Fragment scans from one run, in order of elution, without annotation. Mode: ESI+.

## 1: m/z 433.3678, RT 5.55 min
413.267 | 1.00
433.368 | 0.42
307.300 | 0.14
127.076 | 0.10
301.144 | 0.08
289.291 | 0.06
391.283 | 0.05
149.023 | 0.03
416.205 | 0.03
163.147 | 0.03
289.201 | 0.02
149.137 | 0.02

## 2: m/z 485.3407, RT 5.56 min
264.268 | 1.00
464.447 | 0.55
413.263 | 0.26
433.366 | 0.20
282.279 | 0.11
465.371 | 0.11
482.410 | 0.10
482.462 | 0.08
307.299 | 0.07
446.431 | 0.07
59.062 | 0.07
283.175 | 0.06
252.270 | 0.04
482.427 | 0.04
289.286 | 0.03
464.483 | 0.02
346.240 | 0.02

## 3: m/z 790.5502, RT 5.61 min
776.516 | 1.00
601.515 | 0.57
790.547 | 0.28
717.445 | 0.18
593.450 | 0.17
776.230 | 0.10
773.532 | 0.05
184.072 | 0.05
732.544 | 0.05
355.070 | 0.04
730.542 | 0.04
754.539 | 0.03
571.468 | 0.02
371.101 | 0.02
741.195 | 0.02
429.090 | 0.02
445.120 | 0.02

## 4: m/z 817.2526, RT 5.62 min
804.552 | 1.00
184.073 | 0.40
730.537 | 0.03
219.174 | 0.03
817.259 | 0.02

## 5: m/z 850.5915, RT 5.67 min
829.581 | 1.00
850.592 | 0.54
832.581 | 0.17
184.073 | 0.10
219.174 | 0.04

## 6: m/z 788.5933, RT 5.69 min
786.596 | 1.00
730.536 | 0.55
788.601 | 0.46
184.073 | 0.29
760.581 | 0.26
752.520 | 0.16
220.177 | 0.04
603.489 | 0.03
693.448 | 0.03
219.173 | 0.03
786.475 | 0.03
701.555 | 0.02

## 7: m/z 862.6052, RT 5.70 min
854.570 | 1.00
184.073 | 0.45
804.553 | 0.29
862.604 | 0.08

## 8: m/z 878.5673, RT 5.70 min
878.562 | 1.00
804.551 | 0.28
854.567 | 0.25
184.073 | 0.10
695.491 | 0.04
819.482 | 0.04
862.596 | 0.04
601.518 | 0.03
694.488 | 0.02
862.554 | 0.01
818.482 | 0.01
860.617 | 0.01
780.545 | 0.01
568.341 | 0.01
673.497 | 0.01
803.495 | 0.01
476.311 | 0.01

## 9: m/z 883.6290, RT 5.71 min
878.559 | 1.00
883.629 | 0.46
695.486 | 0.10
854.568 | 0.09
804.549 | 0.09
819.483 | 0.06
184.072 | 0.05
782.563 | 0.04
100.112 | 0.03

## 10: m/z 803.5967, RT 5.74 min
219.174 | 1.00
220.177 | 0.78
786.531 | 0.29
221.180 | 0.18
744.464 | 0.08
620.471 | 0.07
730.468 | 0.03
184.072 | 0.03
800.973 | 0.02

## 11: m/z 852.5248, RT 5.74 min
803.549 | 1.00
219.174 | 0.91
220.177 | 0.78
669.483 | 0.52
793.476 | 0.46
620.471 | 0.25
834.595 | 0.24
184.072 | 0.21
744.465 | 0.19
221.179 | 0.19
786.526 | 0.11
804.556 | 0.04
619.471 | 0.03
647.507 | 0.03
146.981 | 0.03
204.147 | 0.03
598.482 | 0.03
203.140 | 0.03
743.456 | 0.02
69.046 | 0.02
827.536 | 0.02
802.544 | 0.02
849.815 | 0.02

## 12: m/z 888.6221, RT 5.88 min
830.571 | 1.00
628.539 | 0.78
627.533 | 0.13
184.073 | 0.11
792.555 | 0.06
341.305 | 0.04
342.309 | 0.03

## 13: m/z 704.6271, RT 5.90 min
184.073 | 1.00
185.076 | 0.30
686.567 | 0.08
702.322 | 0.05
125.000 | 0.05
184.960 | 0.04

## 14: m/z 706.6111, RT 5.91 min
184.073 | 1.00
185.076 | 0.36
186.077 | 0.24
704.577 | 0.05
187.080 | 0.03
125.000 | 0.03
688.574 | 0.02

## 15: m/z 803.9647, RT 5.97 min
184.073 | 1.00
783.569 | 0.56
782.567 | 0.41
745.476 | 0.28
621.484 | 0.27
784.575 | 0.16
777.588 | 0.16
599.500 | 0.05
185.075 | 0.03
745.552 | 0.03
801.974 | 0.03
778.538 | 0.03
146.981 | 0.02

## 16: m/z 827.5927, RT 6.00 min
827.598 | 1.00
818.569 | 0.58
184.073 | 0.23
809.589 | 0.06
769.555 | 0.04
806.568 | 0.04
807.572 | 0.03
628.539 | 0.03
645.486 | 0.02
769.475 | 0.02
782.570 | 0.02
185.076 | 0.02
627.535 | 0.01
629.541 | 0.01

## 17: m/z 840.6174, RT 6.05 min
782.569 | 1.00
184.073 | 0.17
781.477 | 0.03
657.484 | 0.03

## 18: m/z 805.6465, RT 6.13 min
184.073 | 1.00
794.569 | 0.68

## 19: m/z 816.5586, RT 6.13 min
806.567 | 1.00
184.072 | 0.47
805.622 | 0.25
807.572 | 0.12
808.573 | 0.11
805.557 | 0.08
809.572 | 0.04
794.561 | 0.04
804.553 | 0.03

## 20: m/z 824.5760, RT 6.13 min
806.570 | 1.00
816.584 | 0.51
807.565 | 0.40
824.580 | 0.31
184.072 | 0.30
805.617 | 0.23
808.577 | 0.19
809.587 | 0.12
804.551 | 0.08
805.547 | 0.07
185.074 | 0.06
758.564 | 0.06
627.540 | 0.05
816.632 | 0.04
794.564 | 0.04
496.339 | 0.03
186.073 | 0.02
809.547 | 0.02
757.460 | 0.02
633.496 | 0.02
805.516 | 0.02
803.995 | 0.02

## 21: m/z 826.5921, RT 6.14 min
826.592 | 1.00
184.072 | 0.20
806.573 | 0.17
824.582 | 0.08
816.578 | 0.07
478.330 | 0.06
808.575 | 0.06
807.573 | 0.05
551.333 | 0.03
805.615 | 0.02
550.327 | 0.02
816.547 | 0.02
809.566 | 0.02
766.575 | 0.02
809.599 | 0.01
436.337 | 0.01
627.549 | 0.01
824.638 | 0.01
805.640 | 0.01
552.341 | 0.01
645.482 | 0.01
623.509 | 0.01
804.547 | 0.01
479.325 | 0.01
808.546 | 0.01
823.922 | 0.01
807.523 | 0.01
805.536 | 0.01

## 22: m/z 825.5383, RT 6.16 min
770.568 | 1.00
825.544 | 0.25
184.073 | 0.20
550.329 | 0.17
478.329 | 0.16
623.503 | 0.05
806.566 | 0.05
807.568 | 0.02
785.440 | 0.02
551.330 | 0.02

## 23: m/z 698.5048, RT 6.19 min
681.470 | 1.00
698.499 | 0.39
119.085 | 0.25
547.397 | 0.04
413.327 | 0.03

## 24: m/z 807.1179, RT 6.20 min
184.073 | 1.00
185.075 | 0.17
804.985 | 0.10
125.000 | 0.10
184.960 | 0.05
803.983 | 0.04
86.097 | 0.04
184.864 | 0.03
496.337 | 0.03
184.850 | 0.02

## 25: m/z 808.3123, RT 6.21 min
184.073 | 1.00
185.076 | 0.33
186.077 | 0.12
805.984 | 0.09
124.999 | 0.04

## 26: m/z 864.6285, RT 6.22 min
810.585 | 1.00
806.568 | 0.97
864.619 | 0.23
184.073 | 0.22
809.580 | 0.08
185.076 | 0.03
186.079 | 0.02

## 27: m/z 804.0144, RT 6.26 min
184.073 | 1.00
621.484 | 0.55
745.477 | 0.54
758.568 | 0.45
717.589 | 0.28
783.571 | 0.23
782.570 | 0.22
784.576 | 0.10
759.572 | 0.08
599.501 | 0.05
146.980 | 0.03
125.000 | 0.03
699.578 | 0.03
801.972 | 0.02

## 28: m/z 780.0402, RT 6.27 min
759.573 | 1.00
758.569 | 0.66
184.073 | 0.57
760.573 | 0.51
721.476 | 0.13
597.483 | 0.10
185.076 | 0.07
761.578 | 0.04
575.504 | 0.03

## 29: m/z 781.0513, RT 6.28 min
184.073 | 1.00
759.570 | 0.96
758.563 | 0.74
760.574 | 0.61
597.483 | 0.35
721.475 | 0.34
722.483 | 0.21
761.584 | 0.18
598.488 | 0.14
575.503 | 0.13
185.075 | 0.07
146.980 | 0.07
745.479 | 0.05
621.500 | 0.05
762.574 | 0.04
478.327 | 0.03
576.496 | 0.02
186.078 | 0.02

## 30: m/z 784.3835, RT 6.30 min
184.073 | 1.00
185.076 | 0.35
186.077 | 0.13
782.062 | 0.07
124.999 | 0.03
782.564 | 0.03

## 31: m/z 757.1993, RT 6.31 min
184.072 | 1.00
185.077 | 0.05

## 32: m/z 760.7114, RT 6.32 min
184.073 | 1.00
185.076 | 0.41
186.077 | 0.21
758.138 | 0.09
125.000 | 0.04
758.566 | 0.02

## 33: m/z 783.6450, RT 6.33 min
184.073 | 1.00
185.076 | 0.33
781.064 | 0.14
125.000 | 0.07
184.961 | 0.05
762.582 | 0.03
86.097 | 0.03
497.342 | 0.02

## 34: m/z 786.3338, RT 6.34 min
184.073 | 1.00
783.570 | 0.29
185.076 | 0.25
186.077 | 0.10
125.000 | 0.03
784.069 | 0.03

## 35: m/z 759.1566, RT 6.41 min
184.073 | 1.00
185.076 | 0.21
757.141 | 0.08
125.000 | 0.07
184.961 | 0.04
86.098 | 0.03
756.140 | 0.02

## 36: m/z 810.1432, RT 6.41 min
184.073 | 1.00
185.076 | 0.24
186.078 | 0.05
125.000 | 0.04
807.993 | 0.03
759.573 | 0.02

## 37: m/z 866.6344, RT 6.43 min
808.583 | 1.00
820.583 | 0.81
184.072 | 0.29
866.635 | 0.21

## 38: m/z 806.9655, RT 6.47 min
184.073 | 1.00
747.491 | 0.14
790.565 | 0.14
623.499 | 0.14
748.495 | 0.04
624.502 | 0.04
649.517 | 0.03
601.519 | 0.03
185.076 | 0.03
784.581 | 0.03
803.988 | 0.02
785.587 | 0.02
124.999 | 0.02
786.590 | 0.02

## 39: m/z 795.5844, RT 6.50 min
579.534 | 1.00
787.593 | 0.21
784.584 | 0.17
795.581 | 0.17
778.559 | 0.13
184.073 | 0.09
785.587 | 0.04
747.493 | 0.02

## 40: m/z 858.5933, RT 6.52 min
858.601 | 1.00
184.073 | 0.16
798.589 | 0.11

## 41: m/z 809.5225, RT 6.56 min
184.073 | 1.00
185.075 | 0.28
806.993 | 0.17
124.999 | 0.06
184.960 | 0.05
86.097 | 0.02
184.850 | 0.02
184.864 | 0.02

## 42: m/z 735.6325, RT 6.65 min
184.073 | 1.00
185.076 | 0.33
733.216 | 0.09
125.000 | 0.04

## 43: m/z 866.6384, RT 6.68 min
810.596 | 1.00
808.585 | 0.73
184.073 | 0.68
866.636 | 0.16
185.076 | 0.03

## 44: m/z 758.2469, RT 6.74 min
184.073 | 1.00
750.546 | 0.03
609.527 | 0.03

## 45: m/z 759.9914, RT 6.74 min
184.073 | 1.00
758.149 | 0.14
125.000 | 0.07
184.960 | 0.06
185.067 | 0.05
496.340 | 0.05
185.167 | 0.04
86.098 | 0.03
184.851 | 0.03
184.864 | 0.03
504.346 | 0.02

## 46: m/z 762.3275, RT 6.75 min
184.073 | 1.00
185.076 | 0.32
186.077 | 0.14
760.148 | 0.07
760.580 | 0.05
124.999 | 0.04

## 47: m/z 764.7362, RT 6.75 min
184.073 | 1.00
762.589 | 0.55
185.076 | 0.38
186.077 | 0.26
579.534 | 0.13
187.080 | 0.04
124.999 | 0.03
761.588 | 0.03

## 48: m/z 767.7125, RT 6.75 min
764.596 | 1.00
184.072 | 0.29
626.523 | 0.14
185.076 | 0.08
186.078 | 0.07
579.533 | 0.06
762.596 | 0.05
763.585 | 0.02

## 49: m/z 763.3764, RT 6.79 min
184.073 | 1.00
185.076 | 0.34
186.077 | 0.23
758.569 | 0.16
761.148 | 0.04
187.080 | 0.03

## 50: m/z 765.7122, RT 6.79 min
763.593 | 1.00
184.073 | 0.37
185.076 | 0.16
186.077 | 0.14
580.536 | 0.11
762.584 | 0.05
187.079 | 0.03

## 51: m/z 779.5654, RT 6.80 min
765.597 | 1.00
763.593 | 0.26
580.537 | 0.15
184.071 | 0.09
504.344 | 0.09
478.329 | 0.07
186.076 | 0.05
185.075 | 0.03
766.582 | 0.03
766.542 | 0.03
638.546 | 0.03
764.607 | 0.03
760.576 | 0.02
581.193 | 0.02
579.512 | 0.02
625.519 | 0.02

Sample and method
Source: Mus musculus
Material: plasma
Treatment: maternal control diet, no BPA
Time: 10 months
Dataset: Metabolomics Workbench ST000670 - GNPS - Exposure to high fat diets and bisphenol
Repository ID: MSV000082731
